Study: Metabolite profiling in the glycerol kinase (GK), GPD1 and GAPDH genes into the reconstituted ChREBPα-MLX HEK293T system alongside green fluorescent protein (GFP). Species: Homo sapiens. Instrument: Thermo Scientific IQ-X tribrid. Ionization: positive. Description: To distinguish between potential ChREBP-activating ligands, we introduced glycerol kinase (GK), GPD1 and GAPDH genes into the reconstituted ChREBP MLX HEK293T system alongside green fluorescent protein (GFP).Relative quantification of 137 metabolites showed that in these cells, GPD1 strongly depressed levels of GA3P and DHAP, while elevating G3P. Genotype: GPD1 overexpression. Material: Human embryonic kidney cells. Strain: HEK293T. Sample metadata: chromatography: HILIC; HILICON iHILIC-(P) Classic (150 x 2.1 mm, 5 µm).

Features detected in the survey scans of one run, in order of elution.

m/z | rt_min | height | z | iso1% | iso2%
202.086 | 1.93 | 4.3e5 | - | - | -
188.128 | 1.93 | 2.1e5 | - | - | -
328.187 | 1.93 | 1.6e5 | - | - | -
244.118 | 1.93 | 1.5e5 | - | - | -
243.134 | 1.93 | 1.1e5 | - | - | -
368.230 | 1.93 | 1.0e5 | - | - | -
158.118 | 1.93 | 9.7e4 | - | - | -
359.230 | 1.93 | 7.3e4 | - | - | -
341.181 | 1.93 | 7.1e4 | - | - | -
192.069 | 1.96 | 7.3e5 | - | - | -
263.139 | 1.96 | 6.2e5 | - | - | -
176.092 | 1.96 | 6.0e5 | - | - | -
358.208 | 1.96 | 5.9e5 | - | - | -
313.105 | 1.96 | 2.3e5 | - | - | -
426.359 | 1.96 | 2.2e5 | - | - | -
198.113 | 1.96 | 2.0e5 | - | - | -
150.058 | 1.96 | 1.6e5 | - | - | -
174.059 | 1.96 | 1.6e5 | - | - | -
371.229 | 1.96 | 1.3e5 | - | - | -
274.129 | 1.96 | 1.3e5 | - | - | -
152.107 | 1.96 | 1.2e5 | - | - | -
247.154 | 1.96 | 1.2e5 | - | - | -
174.055 | 1.96 | 1.0e5 | - | - | -
239.106 | 1.96 | 9.0e4 | - | - | -
104.053 | 1.96 | 7.3e4 | - | - | -
285.110 | 1.96 | 6.1e4 | - | - | -
168.102 | 1.96 | 5.7e4 | - | - | -
253.106 | 1.96 | 4.6e4 | - | - | -
550.388 | 1.98 | 6.3e5 | 1 | 29 | -
235.118 | 1.98 | 4.9e5 | - | - | -
452.278 | 1.98 | 4.8e5 | - | - | -
506.361 | 1.98 | 4.7e5 | - | - | -
436.356 | 1.98 | 3.4e5 | - | - | -
184.133 | 1.98 | 2.7e5 | - | - | -
186.113 | 1.98 | 2.5e5 | - | - | -
179.128 | 1.98 | 2.2e5 | - | - | -
230.248 | 1.98 | 2.2e5 | - | - | -
306.155 | 1.98 | 2.1e5 | - | - | -
399.359 | 1.98 | 2.1e5 | - | - | -
189.124 | 1.98 | 1.8e5 | - | - | -
320.171 | 1.98 | 1.8e5 | - | - | -
194.048 | 1.98 | 1.6e5 | - | - | -
202.144 | 1.98 | 1.6e5 | - | - | -
332.182 | 1.98 | 1.4e5 | - | - | -
240.098 | 1.98 | 9.2e4 | - | - | -
166.098 | 1.98 | 8.8e4 | - | - | -
328.161 | 1.98 | 8.1e4 | - | - | -
364.198 | 1.98 | 6.4e4 | - | - | -
365.208 | 1.98 | 5.0e4 | - | - | -
299.090 | 1.98 | 4.9e4 | - | - | -
201.112 | 2.01 | 5.8e5 | - | - | -
400.343 | 2.01 | 4.8e5 | - | - | -
210.076 | 2.01 | 4.2e5 | - | - | -
300.194 | 2.01 | 3.6e5 | - | - | -
166.086 | 2.01 | 3.0e5 | - | - | -
376.154 | 2.01 | 2.4e5 | - | - | -
568.340 | 2.01 | 2.2e5 | - | - | -
440.314 | 2.01 | 2.2e5 | - | - | -
136.076 | 2.01 | 1.6e5 | - | - | -
570.356 | 2.01 | 1.5e5 | - | - | -
306.192 | 2.01 | 1.5e5 | - | - | -
248.149 | 2.01 | 1.5e5 | - | - | -
189.112 | 2.01 | 1.2e5 | - | - | -
220.064 | 2.01 | 1.1e5 | - | - | -
494.361 | 2.01 | 1.0e5 | - | - | -
231.123 | 2.01 | 9.4e4 | - | - | -
144.102 | 2.01 | 7.6e4 | - | - | -
233.102 | 2.01 | 7.3e4 | - | - | -
261.131 | 2.03 | 4.4e5 | - | - | -
196.064 | 2.03 | 4.0e5 | - | - | -
546.355 | 2.03 | 3.6e5 | - | - | -
203.049 | 2.03 | 2.5e5 | - | - | -
100.076 | 2.03 | 2.4e5 | - | - | -
315.121 | 2.03 | 1.8e5 | - | - | -
562.327 | 2.03 | 1.7e5 | - | - | -
277.165 | 2.03 | 1.6e5 | - | - | -
398.327 | 2.03 | 1.3e5 | - | - | -
294.192 | 2.03 | 1.3e5 | - | - | -
282.172 | 2.03 | 9.9e4 | - | - | -
261.145 | 2.03 | 5.7e4 | - | - | -
191.092 | 2.06 | 7.3e5 | - | - | -
560.312 | 2.06 | 6.6e5 | 1 | 28 | -
510.356 | 2.06 | 4.3e5 | 1 | 28 | -
330.203 | 2.06 | 3.9e5 | 1 | 17 | -
408.325 | 2.06 | 2.6e5 | - | - | -
138.055 | 2.06 | 1.7e5 | - | - | -
296.171 | 2.06 | 1.4e5 | - | - | -
335.111 | 2.06 | 1.1e5 | - | - | -
266.056 | 2.06 | 9.9e4 | - | - | -
268.264 | 2.06 | 9.0e4 | - | - | -
275.106 | 2.06 | 8.7e4 | - | - | -
178.123 | 2.06 | 7.9e4 | - | - | -
200.092 | 2.06 | 6.6e4 | - | - | -
117.102 | 2.06 | 5.9e4 | - | - | -
175.097 | 2.06 | 5.1e4 | - | - | -
317.208 | 2.06 | 4.9e4 | - | - | -
242.139 | 2.06 | 4.6e4 | - | - | -
372.311 | 2.08 | 7.0e5 | - | - | -
520.340 | 2.08 | 5.5e5 | 1 | 37 | -
282.280 | 2.08 | 5.4e5 | 1 | 16 | -
508.340 | 2.08 | 3.0e5 | - | - | -
165.113 | 2.08 | 1.5e5 | - | - | -
223.108 | 2.08 | 1.5e5 | - | - | -
192.160 | 2.08 | 9.2e4 | - | - | -
205.144 | 2.08 | 7.8e4 | - | - | -
351.192 | 2.08 | 6.6e4 | - | - | -
187.133 | 2.08 | 6.4e4 | - | - | -
107.070 | 2.11 | 6.6e5 | - | - | -
240.181 | 2.11 | 6.2e5 | - | - | -
114.091 | 2.11 | 5.4e5 | - | - | -
176.038 | 2.11 | 4.0e5 | - | - | -
174.113 | 2.11 | 3.0e5 | - | - | -
298.275 | 2.11 | 2.9e5 | - | - | -
102.037 | 2.11 | 1.4e5 | - | - | -
204.123 | 2.11 | 1.3e5 | - | - | -
411.359 | 2.11 | 1.2e5 | - | - | -
131.016 | 2.11 | 1.1e5 | - | - | -
250.165 | 2.11 | 7.6e4 | - | - | -
350.172 | 2.11 | 4.5e4 | - | - | -
122.071 | 2.11 | 4.5e4 | - | - | -
215.158 | 2.11 | 4.2e4 | - | - | -
150.055 | 2.13 | 4.5e5 | - | - | -
124.076 | 2.13 | 3.2e5 | - | - | -
182.081 | 2.13 | 2.7e5 | - | - | -
504.343 | 2.13 | 2.4e5 | - | - | -
184.097 | 2.13 | 2.3e5 | - | - | -
98.060 | 2.13 | 2.2e5 | - | - | -
162.076 | 2.13 | 2.2e5 | - | - | -
516.307 | 2.13 | 2.1e5 | - | - | -
205.064 | 2.13 | 1.7e5 | - | - | -
224.059 | 2.13 | 1.6e5 | - | - | -
229.119 | 2.13 | 1.5e5 | - | - | -
206.048 | 2.13 | 1.3e5 | - | - | -
102.055 | 2.13 | 1.2e5 | - | - | -
344.182 | 2.13 | 1.0e5 | - | - | -
233.139 | 2.13 | 9.4e4 | - | - | -
345.214 | 2.13 | 8.2e4 | - | - | -
235.076 | 2.13 | 7.2e4 | - | - | -
265.112 | 2.13 | 6.6e4 | - | - | -
147.113 | 2.13 | 5.9e4 | - | - | -
171.077 | 2.13 | 5.3e4 | - | - | -
162.059 | 2.16 | 4.8e5 | - | - | -
285.091 | 2.16 | 4.1e5 | - | - | -
233.150 | 2.16 | 3.8e5 | 1 | 12 | -
277.119 | 2.16 | 3.6e5 | - | - | -
240.232 | 2.16 | 3.4e5 | - | - | -
172.097 | 2.16 | 2.6e5 | - | - | -
216.123 | 2.16 | 1.3e5 | - | - | -
247.111 | 2.16 | 1.1e5 | - | - | -
110.060 | 2.16 | 8.4e4 | - | - | -
240.123 | 2.16 | 7.0e4 | - | - | -
208.097 | 2.16 | 6.9e4 | - | - | -
214.108 | 2.16 | 5.5e4 | - | - | -
262.129 | 2.16 | 4.6e4 | - | - | -
134.081 | 2.18 | 6.9e5 | - | - | -
190.108 | 2.18 | 6.8e5 | 1 | 8 | -
170.118 | 2.18 | 5.5e5 | - | - | -
176.092 | 2.18 | 4.8e5 | - | - | -
188.128 | 2.18 | 2.4e5 | - | - | -
291.084 | 2.18 | 2.3e5 | - | - | -
235.118 | 2.18 | 2.3e5 | - | - | -
207.124 | 2.18 | 2.2e5 | - | - | -
250.129 | 2.18 | 1.4e5 | - | - | -
318.166 | 2.18 | 1.3e5 | - | - | -
162.113 | 2.18 | 6.1e4 | - | - | -
298.186 | 2.18 | 5.5e4 | - | - | -
173.129 | 2.18 | 4.5e4 | - | - | -
215.139 | 2.21 | 7.3e5 | 1 | 11 | -
189.124 | 2.21 | 6.3e5 | - | - | -
267.145 | 2.21 | 6.0e5 | - | - | -
163.097 | 2.21 | 5.7e5 | - | - | -
191.092 | 2.21 | 4.6e5 | - | - | -
286.177 | 2.21 | 4.6e5 | - | - | -
219.134 | 2.21 | 4.0e5 | - | - | -
316.187 | 2.21 | 3.5e5 | - | - | -
275.110 | 2.21 | 3.2e5 | - | - | -
296.136 | 2.21 | 2.9e5 | - | - | -
357.214 | 2.21 | 2.9e5 | - | - | -
300.156 | 2.21 | 2.5e5 | - | - | -
234.134 | 2.21 | 2.1e5 | - | - | -
100.022 | 2.21 | 1.9e5 | - | - | -
312.192 | 2.21 | 1.6e5 | - | - | -
226.180 | 2.21 | 1.4e5 | - | - | -
103.039 | 2.21 | 1.4e5 | - | - | -
366.214 | 2.21 | 1.3e5 | - | - | -
344.164 | 2.21 | 1.2e5 | - | - | -
227.176 | 2.21 | 1.1e5 | - | - | -
380.257 | 2.21 | 1.1e5 | - | - | -
87.044 | 2.21 | 1.1e5 | - | - | -
427.219 | 2.21 | 1.0e5 | - | - | -
294.145 | 2.21 | 9.3e4 | - | - | -
169.097 | 2.21 | 9.1e4 | - | - | -
143.082 | 2.21 | 9.0e4 | - | - | -
211.107 | 2.21 | 8.5e4 | - | - | -
70.065 | 2.21 | 8.3e4 | - | - | -
195.977 | 2.21 | 7.9e4 | - | - | -
239.113 | 2.21 | 7.5e4 | - | - | -
251.056 | 2.21 | 7.1e4 | - | - | -
268.155 | 2.21 | 5.4e4 | - | - | -
218.139 | 2.21 | 5.1e4 | - | - | -
240.144 | 2.21 | 4.4e4 | - | - | -
124.087 | 2.23 | 6.7e5 | - | - | -
242.114 | 2.23 | 4.4e5 | - | - | -
288.217 | 2.23 | 3.5e5 | - | - | -
170.081 | 2.23 | 2.8e5 | - | - | -
114.055 | 2.23 | 2.1e5 | - | - | -
260.161 | 2.23 | 1.9e5 | - | - | -
225.085 | 2.23 | 1.7e5 | - | - | -
185.092 | 2.23 | 1.7e5 | - | - | -
154.086 | 2.23 | 1.5e5 | - | - | -
156.102 | 2.23 | 1.0e5 | - | - | -
360.275 | 2.23 | 1.0e5 | - | - | -
286.140 | 2.23 | 7.3e4 | - | - | -
238.107 | 2.23 | 4.7e4 | - | - | -
247.167 | 2.26 | 3.7e5 | 1 | 16 | -
144.928 | 2.26 | 2.4e5 | - | - | -
226.083 | 2.26 | 1.6e5 | - | - | -
285.291 | 2.26 | 9.7e4 | - | - | -
250.082 | 2.29 | 1.2e5 | - | - | -
125.071 | 2.31 | 3.5e5 | - | - | -
194.085 | 2.31 | 1.5e5 | - | - | -
436.230 | 2.31 | 6.4e4 | - | - | -
298.347 | 2.31 | 4.7e4 | - | - | -
187.108 | 2.34 | 8.8e4 | - | - | -
120.066 | 2.42 | 2.6e5 | - | - | -
98.071 | 2.44 | 2.7e5 | - | - | -
85.076 | 2.44 | 1.4e5 | - | - | -
96.044 | 2.50 | 6.1e4 | - | - | -
74.525 | 2.50 | 4.2e4 | - | - | -
123.060 | 2.52 | 2.1e5 | - | - | -
286.177 | 2.52 | 1.8e5 | 1 | 12 | -
123.050 | 2.52 | 1.3e5 | - | - | -
80.050 | 2.52 | 7.3e4 | - | - | -
509.186 | 2.52 | 7.2e4 | - | - | -
402.071 | 2.52 | 6.4e4 | - | - | -
298.082 | 2.52 | 6.4e4 | - | - | -
300.192 | 2.52 | 4.1e4 | - | - | -
123.059 | 2.55 | 3.6e5 | 1 | 12 | 19
238.071 | 2.55 | 1.8e5 | 1 | 11 | -
123.062 | 2.55 | 1.7e5 | - | - | -
144.928 | 2.55 | 1.6e5 | - | - | -
123.051 | 2.55 | 1.4e5 | - | - | -
123.063 | 2.55 | 7.6e4 | - | - | -
373.037 | 2.55 | 4.3e4 | - | - | -
271.058 | 2.55 | 4.1e4 | - | - | -
161.092 | 2.57 | 5.3e5 | 1 | 7 | -
326.208 | 2.57 | 4.3e5 | 1 | 17 | -
233.114 | 2.57 | 2.4e5 | 1 | 11 | -
97.040 | 2.57 | 5.2e4 | - | - | -
176.128 | 2.60 | 6.3e4 | - | - | -
314.092 | 2.60 | 5.0e4 | - | - | -
74.524 | 2.60 | 4.1e4 | - | - | -
150.058 | 2.63 | 7.7e4 | - | - | -
168.074 | 2.63 | 3.8e4 | - | - | -
98.071 | 2.65 | 5.8e5 | - | - | -
186.076 | 2.65 | 6.3e4 | - | - | -
197.104 | 2.68 | 1.4e5 | - | - | -
142.086 | 2.68 | 8.8e4 | - | - | -
168.057 | 2.68 | 3.7e4 | - | - | -
160.043 | 2.70 | 6.8e5 | 1 | 8 | 4
147.077 | 2.70 | 4.9e5 | 1 | 6 | -
199.181 | 2.73 | 4.7e5 | 1 | 15 | -
189.124 | 2.73 | 4.1e5 | 1 | 9 | -
134.027 | 2.73 | 3.9e5 | - | - | -
226.129 | 2.73 | 3.8e5 | 1 | 10 | -
102.128 | 2.73 | 3.4e5 | - | - | -
178.053 | 2.73 | 3.2e5 | - | - | -
219.134 | 2.73 | 3.0e5 | - | - | -
242.114 | 2.73 | 2.6e5 | - | - | -
220.108 | 2.73 | 2.4e5 | - | - | -
99.055 | 2.73 | 2.4e5 | - | - | -
148.043 | 2.73 | 2.4e5 | - | - | -
163.097 | 2.73 | 2.3e5 | - | - | -
191.092 | 2.73 | 2.3e5 | - | - | -
132.066 | 2.73 | 2.2e5 | - | - | -
114.055 | 2.73 | 2.0e5 | - | - | -
158.081 | 2.73 | 1.8e5 | - | - | -
316.187 | 2.73 | 1.8e5 | 1 | 15 | -
204.087 | 2.73 | 1.5e5 | - | - | -
88.112 | 2.73 | 1.4e5 | - | - | -
250.129 | 2.73 | 1.3e5 | - | - | -
235.119 | 2.73 | 1.1e5 | - | - | -
160.097 | 2.73 | 1.1e5 | - | - | -
171.077 | 2.73 | 1.1e5 | - | - | -
212.165 | 2.73 | 1.0e5 | - | - | -
214.091 | 2.73 | 8.5e4 | - | - | -
300.156 | 2.73 | 8.3e4 | - | - | -
120.102 | 2.73 | 6.6e4 | - | - | -
130.050 | 2.73 | 6.5e4 | - | - | -
103.039 | 2.73 | 6.5e4 | - | - | -
257.150 | 2.73 | 5.3e4 | - | - | -
127.087 | 2.73 | 4.6e4 | - | - | -
140.071 | 2.73 | 4.6e4 | - | - | -
272.111 | 2.73 | 4.4e4 | - | - | -
288.085 | 2.73 | 4.1e4 | - | - | -
88.039 | 2.73 | 3.9e4 | - | - | -
90.055 | 2.76 | 5.0e5 | - | - | -
83.060 | 2.76 | 4.4e5 | 1 | 6 | -
203.103 | 2.76 | 3.5e5 | 1 | 8 | -
81.045 | 2.76 | 2.7e5 | - | - | -
274.140 | 2.76 | 2.3e5 | - | - | -
312.192 | 2.76 | 1.8e5 | 1 | 26 | -
226.180 | 2.76 | 1.7e5 | 1 | 14 | -
357.214 | 2.76 | 1.6e5 | - | - | -
241.059 | 2.76 | 1.5e5 | - | - | -
185.092 | 2.76 | 1.3e5 | - | - | -
247.058 | 2.76 | 1.0e5 | - | - | -
371.316 | 2.76 | 1.0e5 | - | - | -
247.111 | 2.76 | 9.9e4 | - | - | -
460.357 | 2.76 | 8.3e4 | - | - | -
88.022 | 2.76 | 8.2e4 | - | - | -
272.161 | 2.76 | 8.2e4 | - | - | -
156.102 | 2.76 | 7.4e4 | - | - | -
274.202 | 2.76 | 7.3e4 | - | - | -
312.096 | 2.76 | 7.3e4 | - | - | -
208.133 | 2.76 | 6.7e4 | - | - | -
397.209 | 2.76 | 5.9e4 | - | - | -
126.055 | 2.76 | 5.5e4 | - | - | -
330.167 | 2.76 | 5.4e4 | - | - | -
427.220 | 2.76 | 5.2e4 | - | - | -
394.354 | 2.76 | 5.2e4 | - | - | -
290.241 | 2.76 | 5.1e4 | - | - | -
182.048 | 2.76 | 4.9e4 | - | - | -
383.230 | 2.76 | 4.8e4 | - | - | -
179.064 | 2.76 | 4.7e4 | - | - | -
198.113 | 2.76 | 4.7e4 | - | - | -
193.002 | 2.76 | 4.7e4 | - | - | -
614.484 | 2.76 | 4.5e4 | - | - | -
269.108 | 2.76 | 4.3e4 | - | - | -
247.129 | 2.76 | 4.3e4 | - | - | -
369.214 | 2.76 | 4.0e4 | - | - | -
408.369 | 2.76 | 3.9e4 | - | - | -
130.123 | 2.76 | 3.9e4 | - | - | -
226.119 | 2.76 | 3.8e4 | - | - | -
225.085 | 2.78 | 2.0e5 | - | - | -
110.071 | 2.78 | 1.7e5 | - | - | -
112.087 | 2.78 | 1.5e5 | - | - | -
260.161 | 2.78 | 1.4e5 | - | - | -
115.087 | 2.78 | 9.0e4 | - | - | -
296.122 | 2.78 | 7.1e4 | - | - | -
111.055 | 2.78 | 6.3e4 | - | - | -
119.090 | 2.78 | 5.8e4 | - | - | -
143.118 | 2.78 | 3.9e4 | - | - | -
101.071 | 2.81 | 4.9e5 | - | - | -
247.167 | 2.81 | 3.6e5 | 1 | 7 | -
202.180 | 2.81 | 3.2e5 | - | - | -
264.082 | 2.81 | 2.9e5 | - | - | -
261.189 | 2.81 | 2.6e5 | - | - | -
188.092 | 2.81 | 2.0e5 | - | - | -
126.103 | 2.81 | 1.8e5 | - | - | -
132.077 | 2.81 | 1.8e5 | - | - | -
128.082 | 2.81 | 1.5e5 | - | - | -
122.071 | 2.81 | 1.5e5 | - | - | -
280.056 | 2.81 | 1.4e5 | - | - | -
111.092 | 2.81 | 1.1e5 | - | - | -
97.076 | 2.81 | 9.7e4 | - | - | -
141.066 | 2.81 | 8.9e4 | - | - | -
286.140 | 2.81 | 8.7e4 | - | - | -
195.081 | 2.81 | 8.5e4 | - | - | -
134.081 | 2.81 | 8.1e4 | - | - | -
162.112 | 2.81 | 7.0e4 | - | - | -
302.150 | 2.81 | 6.3e4 | - | - | -
125.090 | 2.81 | 6.1e4 | - | - | -
540.448 | 2.81 | 5.6e4 | - | - | -
316.151 | 2.81 | 5.1e4 | - | - | -
84.081 | 2.81 | 4.9e4 | - | - | -
94.930 | 2.81 | 4.8e4 | - | - | -
201.087 | 2.81 | 3.7e4 | - | - | -
170.072 | 2.83 | 3.5e5 | - | - | -
134.060 | 2.83 | 3.1e5 | - | - | -
196.078 | 2.83 | 2.6e5 | 1 | 19 | -
170.097 | 2.83 | 1.0e5 | - | - | -
274.055 | 2.83 | 9.4e4 | - | - | -
396.182 | 2.86 | 6.3e5 | - | - | -
250.094 | 2.86 | 4.0e5 | - | - | -
346.145 | 2.86 | 3.4e5 | - | - | -
337.140 | 2.86 | 3.2e5 | - | - | -
92.037 | 2.86 | 1.9e5 | - | - | -
470.214 | 2.86 | 1.3e5 | - | - | -
269.161 | 2.86 | 1.2e5 | - | - | -
152.074 | 2.86 | 9.7e4 | - | - | -
446.219 | 2.86 | 9.1e4 | - | - | -
366.214 | 2.86 | 8.9e4 | - | - | -
169.498 | 2.86 | 8.7e4 | - | - | -
306.264 | 2.86 | 8.6e4 | - | - | -
526.432 | 2.86 | 7.7e4 | - | - | -
486.173 | 2.86 | 7.5e4 | - | - | -
170.668 | 2.86 | 7.2e4 | - | - | -
117.074 | 2.86 | 6.9e4 | - | - | -
448.219 | 2.86 | 6.3e4 | - | - | -
308.122 | 2.86 | 6.1e4 | - | - | -
570.458 | 2.86 | 5.9e4 | - | - | -
102.066 | 2.86 | 5.8e4 | - | - | -
298.140 | 2.86 | 5.5e4 | - | - | -
84.044 | 2.86 | 5.2e4 | - | - | -
98.024 | 2.86 | 4.2e4 | - | - | -
72.044 | 2.86 | 3.8e4 | - | - | -
140.082 | 2.88 | 1.0e5 | - | - | -
87.055 | 2.88 | 9.1e4 | - | - | -
76.039 | 2.88 | 8.5e4 | - | - | -
